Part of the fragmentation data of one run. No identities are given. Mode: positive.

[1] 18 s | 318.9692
56.991 : 56, 63.048 : 52, 69.950 : 49, 80.948 : 876, 82.945 : 310, 99.129 : 56, 134.093 : 53, 135.003 : 396, 138.906 : 150, 144.103 : 54, 191.040 : 97, 203.052 : 999, 289.085 : 60, 297.773 : 58

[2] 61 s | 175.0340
55.935 : 205, 90.948 : 99, 97.008 : 241, 106.992 : 731, 107.951 : 95, 125.002 : 999, 128.951 : 738, 135.945 : 279, 146.961 : 355, 151.937 : 102, 153.956 : 132, 158.003 : 427, 158.961 : 130, 175.034 : 200

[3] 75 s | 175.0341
55.935 : 161, 88.969 : 121, 97.008 : 220, 106.992 : 596, 125.003 : 999, 128.951 : 659, 135.945 : 259, 146.961 : 372, 148.018 : 91, 151.937 : 130, 153.956 : 111, 158.003 : 380, 158.961 : 79, 175.034 : 286

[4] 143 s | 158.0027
55.935 : 322, 72.938 : 107, 78.998 : 149, 90.948 : 120, 90.977 : 202, 97.008 : 415, 106.992 : 800, 107.951 : 94, 113.964 : 632, 125.003 : 999, 128.951 : 495, 131.974 : 275, 135.945 : 254, 146.961 : 166

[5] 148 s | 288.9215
77.057 : 43, 90.977 : 999, 94.992 : 51, 129.082 : 48, 153.160 : 47, 164.921 : 218, 192.871 : 60, 220.934 : 293, 238.986 : 52

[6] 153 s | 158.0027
55.935 : 300, 72.081 : 97, 72.938 : 144, 78.998 : 124, 90.948 : 143, 90.977 : 271, 97.008 : 454, 106.992 : 857, 113.964 : 618, 125.003 : 999, 128.951 : 527, 131.974 : 281, 135.945 : 276, 146.961 : 184

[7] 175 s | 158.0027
55.935 : 282, 72.081 : 196, 78.998 : 169, 90.948 : 109, 90.977 : 367, 97.008 : 471, 98.097 : 140, 106.992 : 787, 113.964 : 449, 125.002 : 999, 128.951 : 433, 131.974 : 231, 135.945 : 213, 146.961 : 149

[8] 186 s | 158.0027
55.935 : 222, 72.081 : 170, 78.998 : 127, 90.948 : 117, 90.977 : 426, 97.008 : 408, 98.097 : 166, 106.992 : 723, 113.964 : 488, 125.002 : 999, 128.951 : 344, 131.974 : 265, 135.945 : 175, 146.961 : 154

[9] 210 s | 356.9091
69.936 : 43, 80.948 : 122, 82.946 : 86, 90.977 : 999, 96.922 : 89, 135.968 : 49, 147.003 : 50, 164.921 : 72, 176.998 : 50, 220.934 : 520, 237.865 : 51, 250.053 : 50, 288.921 : 318, 295.190 : 60

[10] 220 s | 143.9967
58.066 : 50, 62.930 : 49, 72.081 : 209, 84.960 : 427, 85.076 : 42, 97.008 : 28, 100.112 : 999, 102.971 : 98, 103.956 : 60, 114.115 : 328, 115.119 : 30, 120.024 : 89, 120.981 : 32, 121.966 : 294

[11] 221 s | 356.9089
56.077 : 50, 64.978 : 55, 80.948 : 132, 90.977 : 999, 96.922 : 104, 123.022 : 50, 123.042 : 47, 138.928 : 59, 200.054 : 48, 220.934 : 607, 288.921 : 295, 336.065 : 63, 337.338 : 56, 342.154 : 52

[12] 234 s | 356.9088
80.093 : 44, 80.948 : 68, 82.945 : 85, 84.972 : 43, 89.050 : 49, 90.977 : 999, 139.109 : 55, 143.996 : 54, 220.934 : 611, 288.922 : 253, 302.689 : 53

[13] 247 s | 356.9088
68.886 : 48, 80.948 : 108, 82.003 : 41, 82.070 : 47, 82.945 : 105, 89.980 : 52, 90.977 : 999, 96.922 : 51, 116.155 : 49, 117.843 : 47, 220.934 : 649, 288.921 : 301

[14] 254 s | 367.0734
184.088 : 55, 185.096 : 999, 186.099 : 166, 201.091 : 80, 247.005 : 205, 254.104 : 53, 259.041 : 119, 260.984 : 89, 261.042 : 77, 265.016 : 48, 273.021 : 106, 284.058 : 77, 288.031 : 65, 344.057 : 57

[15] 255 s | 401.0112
80.948 : 377, 90.977 : 308, 109.857 : 68, 128.954 : 445, 155.107 : 76, 163.043 : 72, 194.965 : 74, 237.041 : 75, 266.829 : 75, 272.046 : 74, 275.065 : 999, 276.069 : 229, 295.046 : 82, 309.248 : 86

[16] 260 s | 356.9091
80.948 : 120, 82.945 : 55, 90.977 : 999, 128.953 : 37, 131.014 : 41, 150.845 : 44, 155.035 : 38, 206.952 : 46, 214.821 : 49, 220.934 : 568, 288.921 : 248, 342.028 : 48

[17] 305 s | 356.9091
56.986 : 36, 77.019 : 39, 80.948 : 170, 82.945 : 49, 90.977 : 999, 97.877 : 43, 101.103 : 41, 111.010 : 38, 115.131 : 43, 183.087 : 52, 220.934 : 602, 288.922 : 161

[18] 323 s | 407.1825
71.901 : 28, 72.892 : 30, 80.948 : 67, 82.945 : 28, 90.977 : 319, 140.902 : 31, 167.847 : 31, 212.763 : 28, 220.935 : 53, 222.096 : 30, 272.943 : 35, 315.175 : 34, 344.713 : 32, 407.182 : 999

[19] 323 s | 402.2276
55.081 : 60, 80.948 : 276, 81.091 : 61, 82.945 : 77, 85.121 : 71, 90.977 : 345, 92.029 : 62, 97.053 : 66, 133.065 : 999, 140.068 : 80, 172.954 : 89, 197.878 : 72, 394.904 : 84

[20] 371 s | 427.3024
80.948 : 144, 82.945 : 76, 90.977 : 403, 96.922 : 164, 119.982 : 71, 134.131 : 70, 156.987 : 109, 166.049 : 77, 210.850 : 75, 286.092 : 75, 305.969 : 85, 361.328 : 72, 424.880 : 79, 427.302 : 999

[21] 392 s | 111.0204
69.045 : 25, 70.029 : 35, 70.066 : 68, 72.938 : 61, 77.999 : 42, 83.061 : 24, 87.004 : 999, 88.005 : 669, 89.002 : 229, 90.948 : 33, 96.010 : 91, 97.010 : 291, 98.008 : 211, 106.015 : 49

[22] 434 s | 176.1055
82.053 : 63, 88.022 : 145, 90.977 : 65, 107.967 : 280, 134.071 : 195, 135.079 : 510, 135.926 : 236, 149.023 : 103, 153.937 : 999, 161.199 : 65, 168.109 : 71, 176.106 : 365

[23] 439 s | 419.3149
57.071 : 307, 71.086 : 639, 80.948 : 75, 85.102 : 370, 111.978 : 81, 149.023 : 999, 150.026 : 105, 210.144 : 69, 268.121 : 70, 291.353 : 85, 337.183 : 81, 357.209 : 118, 376.801 : 75

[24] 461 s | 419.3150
57.071 : 401, 71.086 : 797, 72.089 : 49, 85.102 : 469, 86.105 : 31, 149.023 : 999, 150.027 : 97, 167.034 : 26

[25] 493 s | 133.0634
88.005 : 50, 89.002 : 999, 90.001 : 185, 91.001 : 80, 93.045 : 59, 98.008 : 707, 99.006 : 128, 100.006 : 54, 107.013 : 45, 112.018 : 46, 117.960 : 462, 118.967 : 59, 119.957 : 75, 133.063 : 149

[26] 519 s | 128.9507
77.999 : 80, 84.045 : 23, 84.081 : 31, 86.007 : 58, 87.004 : 999, 96.010 : 122, 97.008 : 40, 111.968 : 50, 113.964 : 668

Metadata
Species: Homo sapiens
Acquired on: Q Exactive
Sample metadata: material: blood plasma
Project: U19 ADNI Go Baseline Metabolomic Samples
